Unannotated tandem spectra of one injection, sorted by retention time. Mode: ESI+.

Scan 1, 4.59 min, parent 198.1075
135.091: 100
98.059: 95
149.106: 57
133.076: 53
124.112: 34
138.091: 34
100.075: 33
120.081: 31
115.053: 31
154.071: 29
169.135: 28
95.059: 27
165.102: 22
99.063: 21
134.083: 21
106.064: 21
150.113: 21
122.060: 20

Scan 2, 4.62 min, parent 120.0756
103.052: 100
104.058: 29
105.044: 21
120.078: 13
108.066: 11
95.048: 9
102.047: 9
118.062: 8

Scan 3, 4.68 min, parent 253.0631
161.108: 100
235.107: 98
147.091: 91
139.086: 85
211.124: 73
207.113: 71
183.092: 43
110.059: 26
104.051: 23
133.075: 23
189.101: 18
155.072: 15
133.031: 14
208.116: 13
193.095: 11
217.098: 10
146.083: 10
162.115: 10

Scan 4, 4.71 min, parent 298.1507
121.075: 100
181.097: 94
163.086: 71
197.091: 15
135.091: 13
182.100: 10
144.081: 10
122.079: 9
164.090: 8
298.155: 8
136.094: 4
220.088: 4
165.101: 4
137.071: 4
192.094: 3
198.095: 3
105.070: 2
203.084: 2

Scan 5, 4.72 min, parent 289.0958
144.080: 100
120.080: 20
145.083: 11
100.020: 7
117.068: 4
103.053: 4
121.083: 4
166.086: 3
146.027: 3
104.048: 3
160.075: 3
156.081: 3
118.067: 3
211.143: 3
143.071: 3
165.104: 3
100.110: 2
174.036: 2

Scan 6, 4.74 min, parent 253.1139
211.123: 100
183.092: 67
104.052: 19
155.071: 16
133.032: 12
105.069: 8
110.059: 7
154.065: 7
161.107: 7
212.125: 6
147.091: 6
239.119: 6
235.107: 6
134.955: 5
207.114: 5
128.105: 4
150.057: 4
209.109: 4

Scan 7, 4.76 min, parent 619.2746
366.200: 100
295.164: 15
147.058: 14
367.202: 11
187.107: 9
215.139: 7
145.096: 6
366.236: 6
468.089: 5
213.123: 5
118.030: 4
487.159: 4
129.099: 4
158.029: 4
149.074: 4
160.042: 4
381.158: 4
180.039: 3

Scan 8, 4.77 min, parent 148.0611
103.053: 100
118.064: 55
143.073: 55
117.058: 50
135.926: 20
112.953: 20
102.987: 19
104.008: 18
99.999: 17
130.041: 16
120.044: 15
144.057: 15
95.045: 14
104.050: 12
119.073: 12
123.090: 12
116.060: 11
106.064: 10

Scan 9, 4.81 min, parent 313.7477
195.076: 100
142.086: 49
114.090: 44
132.065: 22
213.160: 19
196.080: 18
188.175: 13
156.138: 11
185.164: 10
177.065: 10
313.752: 7
120.081: 7
220.168: 6
144.081: 6
161.005: 6
301.260: 5
140.106: 5
115.093: 5

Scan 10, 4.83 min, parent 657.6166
187.071: 100
651.618: 92
651.286: 85
657.624: 77
159.076: 76
288.119: 67
187.107: 58
651.951: 39
270.108: 28
595.265: 27
652.286: 25
595.600: 25
215.139: 23
383.193: 22
401.203: 20
653.331: 19
187.146: 17
595.937: 17

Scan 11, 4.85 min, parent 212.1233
152.106: 100
98.059: 70
96.043: 52
120.079: 38
154.072: 37
138.127: 35
114.090: 33
103.053: 32
121.082: 28
132.079: 27
115.054: 24
110.059: 20
130.065: 20
153.111: 19
154.122: 16
135.093: 16
128.063: 14
194.119: 14

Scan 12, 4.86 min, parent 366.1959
134.027: 100
144.080: 46
225.086: 15
120.080: 13
152.070: 10
163.087: 9
211.073: 9
150.054: 8
321.179: 8
128.105: 7
366.200: 7
147.112: 7
277.134: 7
122.025: 6
180.103: 6
142.086: 6
166.086: 6
135.028: 5

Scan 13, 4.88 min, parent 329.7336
142.086: 100
114.091: 85
245.132: 51
217.137: 40
188.176: 26
329.737: 13
138.102: 12
196.133: 12
112.086: 12
236.154: 10
143.089: 9
301.259: 9
169.133: 8
287.114: 7
139.086: 7
246.135: 7
171.149: 6
95.059: 6

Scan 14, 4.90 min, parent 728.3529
331.161: 100
728.359: 78
644.288: 60
226.118: 37
314.134: 33
400.162: 25
645.295: 21
612.314: 16
513.249: 14
332.163: 13
234.110: 13
676.328: 12
705.306: 11
115.085: 11
695.348: 11
705.806: 11
485.245: 10
666.832: 10

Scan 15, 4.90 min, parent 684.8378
244.129: 100
557.255: 32
684.843: 22
147.076: 16
245.134: 12
558.260: 11
215.103: 10
359.156: 9
612.314: 8
400.160: 7
187.107: 5
314.133: 5
513.245: 5
514.248: 4
130.049: 4
110.069: 4
227.102: 3
360.156: 3

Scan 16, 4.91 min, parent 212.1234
98.059: 100
120.080: 73
114.090: 56
183.150: 34
154.075: 31
138.128: 31
115.054: 27
103.055: 27
110.059: 19
137.043: 18
137.069: 14
121.064: 14
131.051: 13
170.096: 13
181.079: 13
95.085: 12
161.060: 12
170.119: 12

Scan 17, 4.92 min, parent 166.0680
95.060: 100
137.023: 49
109.027: 28
136.038: 17
107.012: 17
112.087: 16
115.053: 15
117.069: 10
122.057: 10
96.063: 9
106.064: 9
120.080: 7
103.053: 6
104.049: 6
138.025: 6
106.975: 5
107.048: 5
148.037: 5

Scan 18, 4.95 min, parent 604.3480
347.107: 100
349.101: 21
133.085: 20
104.051: 15
116.071: 14
195.061: 13
320.761: 13
99.042: 12
501.274: 12
100.075: 12
142.087: 11
268.133: 10
602.226: 10
175.103: 10
587.335: 10
145.029: 10
145.065: 9
155.072: 9

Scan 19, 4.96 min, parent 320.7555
142.086: 100
114.090: 94
227.175: 48
188.176: 28
199.180: 16
320.760: 13
195.062: 13
301.260: 12
196.133: 8
143.089: 7
157.137: 7
115.094: 6
228.178: 6
171.149: 6
106.997: 6
307.114: 5
147.058: 4
189.179: 3

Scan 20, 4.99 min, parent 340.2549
114.090: 100
134.956: 51
142.086: 30
220.087: 25
130.063: 22
134.026: 19
144.081: 17
99.043: 16
205.016: 15
293.127: 15
115.093: 15
149.107: 14
194.095: 13
136.075: 13
103.053: 11
180.099: 11
203.121: 11
207.059: 11

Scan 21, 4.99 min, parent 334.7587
142.086: 100
114.090: 89
185.165: 33
213.160: 29
326.246: 22
230.197: 12
227.175: 10
143.089: 7
211.155: 7
112.086: 7
214.164: 6
327.248: 6
209.091: 6
324.238: 5
258.134: 4
199.179: 4
220.147: 4
131.129: 4

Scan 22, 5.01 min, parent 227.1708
144.081: 100
136.098: 34
143.073: 24
95.071: 19
117.069: 17
125.069: 12
208.060: 10
193.035: 7
142.065: 7
135.092: 7
158.096: 7
134.955: 7
155.060: 6
128.059: 6
110.057: 6
134.097: 6
181.134: 6
105.069: 6

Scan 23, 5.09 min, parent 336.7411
114.090: 100
100.111: 61
142.086: 35
128.106: 22
217.137: 18
245.133: 15
189.040: 13
101.041: 8
156.101: 8
188.175: 7
158.099: 6
104.051: 5
99.043: 5
118.067: 5
130.086: 5
161.045: 4
111.043: 4
134.956: 4

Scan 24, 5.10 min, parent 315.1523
114.090: 100
132.079: 56
154.067: 54
144.079: 45
156.079: 45
110.096: 42
293.145: 42
189.046: 41
162.972: 41
160.073: 40
200.090: 40
233.070: 40
95.023: 39
202.090: 39
159.092: 39
116.068: 38
128.106: 38
136.972: 38

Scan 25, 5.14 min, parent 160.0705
118.064: 100
117.056: 18
119.068: 11

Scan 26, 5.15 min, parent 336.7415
114.091: 100
100.111: 91
142.086: 72
245.132: 27
188.176: 26
156.101: 19
128.106: 19
217.137: 19
336.746: 18
227.175: 14
259.148: 13
133.085: 13
231.152: 12
199.181: 10
243.162: 10
301.260: 9
144.078: 9
101.114: 8

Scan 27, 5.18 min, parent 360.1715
360.176: 100
220.088: 45
114.090: 31
313.118: 30
235.113: 23
205.100: 17
144.081: 15
128.072: 12
267.109: 12
227.175: 11
357.147: 11
357.170: 10
321.258: 9
120.080: 9
314.124: 9
341.187: 9
343.126: 9
344.195: 9

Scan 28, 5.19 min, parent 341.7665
114.090: 100
142.086: 89
340.259: 35
227.176: 34
199.180: 31
230.197: 16
341.771: 15
340.178: 12
213.169: 11
326.255: 10
115.094: 7
143.089: 7
185.165: 6
131.129: 5
228.178: 4
200.183: 4
188.176: 3
196.134: 3

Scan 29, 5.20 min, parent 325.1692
114.090: 100
100.111: 73
128.106: 69
142.086: 36
156.101: 22
188.175: 12
227.175: 12
199.180: 10
115.094: 7
210.148: 6
101.114: 5
241.191: 5
129.110: 5
171.150: 4
157.137: 4
143.089: 3
157.105: 2
164.145: 2

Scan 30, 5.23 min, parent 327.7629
142.086: 100
114.090: 98
100.111: 71
128.106: 56
227.175: 53
156.101: 50
188.175: 41
327.767: 31
199.180: 28
241.191: 18
315.275: 14
210.149: 13
234.183: 11
171.149: 9
202.191: 9
143.089: 8
228.178: 8
301.260: 8

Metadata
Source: Photorhabdus or Xenorhabdus
Instrument: impact
Preparation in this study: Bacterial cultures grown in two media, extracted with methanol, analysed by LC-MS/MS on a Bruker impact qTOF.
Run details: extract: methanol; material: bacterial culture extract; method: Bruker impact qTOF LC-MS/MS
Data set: PhotoXeno Thai screen
Keywords: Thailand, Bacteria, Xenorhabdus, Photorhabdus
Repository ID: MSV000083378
